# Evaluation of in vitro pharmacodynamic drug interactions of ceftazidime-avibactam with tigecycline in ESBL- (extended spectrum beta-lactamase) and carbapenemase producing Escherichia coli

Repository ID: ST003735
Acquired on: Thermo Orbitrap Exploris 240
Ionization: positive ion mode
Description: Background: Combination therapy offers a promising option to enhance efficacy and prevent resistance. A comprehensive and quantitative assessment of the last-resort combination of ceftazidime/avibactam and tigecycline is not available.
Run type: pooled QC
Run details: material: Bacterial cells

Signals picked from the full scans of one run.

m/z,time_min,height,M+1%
105.0698,4.88,1.3e6,-
122.0963,4.88,1.3e6,-
234.1487,4.91,4.7e6,20
200.1643,4.91,1.4e6,-
270.1812,4.91,6.0e5,-
310.1734,4.92,1.3e6,-
440.2137,4.92,1.2e6,-
503.2707,4.94,3.8e6,26
326.1474,4.94,3.3e6,-
293.1606,4.94,8.0e5,-
489.2550,4.94,7.0e5,-
145.1334,4.94,6.9e5,-
64.0445,4.94,6.8e5,-
288.1915,4.95,5.9e6,15
257.1739,4.95,5.0e6,10
408.2126,4.95,3.0e6,-
291.1336,4.95,2.1e6,-
197.1283,4.95,1.9e6,-
132.1125,4.95,8.2e5,-
186.1124,4.95,6.4e5,-
133.0988,4.97,3.9e6,-
132.1224,4.97,3.2e6,-
626.3977,4.97,1.7e6,34
87.0933,4.97,1.4e6,-
143.1178,4.97,8.6e5,-
72.0806,4.98,2.2e6,-
334.1758,4.98,2.1e6,-
598.3226,4.98,1.8e6,39
374.1472,4.98,1.2e6,-
371.2649,4.98,9.7e5,-
373.2554,4.98,9.4e5,-
608.3645,4.98,7.7e5,-
408.1877,4.98,6.9e5,-
388.1977,4.98,6.8e5,-
636.3593,4.98,6.7e5,-
229.0639,4.98,6.5e5,-
515.3547,4.98,6.2e5,-
380.2178,5.00,3.4e6,23
492.2123,5.00,2.1e6,30
171.1126,5.00,1.4e6,-
378.2020,5.00,8.4e5,-
557.2964,5.00,8.4e5,-
642.3487,5.00,7.8e5,-
418.1735,5.00,6.1e5,-
195.1127,5.01,3.5e6,14
254.1521,5.01,3.3e6,-
336.1915,5.01,2.6e6,22
563.3548,5.01,9.7e5,-
160.1078,5.01,9.3e5,-
367.1052,5.01,8.9e5,-
591.2803,5.03,1.9e6,-
254.1497,5.03,1.7e6,-
393.2107,5.03,1.4e6,-
727.3544,5.03,6.5e5,-
63.5404,5.03,6.5e5,-
158.1174,5.05,3.4e6,-
612.3052,5.05,1.1e6,-
255.1583,5.06,7.0e6,-
633.3595,5.06,3.8e6,32
200.1644,5.06,3.7e6,18
624.3819,5.06,3.2e6,29
409.1844,5.06,2.6e6,-
580.3333,5.06,2.0e6,45
599.3755,5.06,1.5e6,-
63.5406,5.06,9.7e5,-
330.2021,5.06,9.0e5,-
598.3919,5.06,7.3e5,-
230.1861,5.08,2.2e6,-
132.0817,5.08,1.7e6,-
263.1313,5.08,1.3e6,-
564.3385,5.08,1.1e6,-
281.0986,5.08,1.1e6,-
725.3393,5.08,8.7e5,-
622.3437,5.08,8.3e5,-
664.4135,5.08,7.0e5,-
585.3598,5.08,6.2e5,-
596.3756,5.08,6.2e5,-
74.0599,5.09,3.4e6,-
371.2395,5.09,2.7e6,19
302.2072,5.09,1.9e6,19
333.3341,5.09,1.1e6,-
582.2945,5.09,1.1e6,41
90.0548,5.11,4.7e6,-
372.1764,5.11,1.7e6,19
390.1692,5.11,1.7e6,27
132.0816,5.11,1.2e6,-
69.0697,5.12,1.1e6,-
414.2345,5.12,6.6e5,-
120.0654,5.15,1.8e6,-
299.2327,5.15,1.0e6,-
84.0806,5.15,8.2e5,-
440.2500,5.17,1.6e6,25
428.2501,5.17,1.4e6,-
458.2282,5.17,9.7e5,34
322.1759,5.17,7.0e5,-
340.1630,5.17,6.2e5,-
646.3916,5.18,1.9e6,37
397.2556,5.18,1.3e6,-
321.1556,5.18,1.1e6,-
240.1454,5.20,3.1e6,12
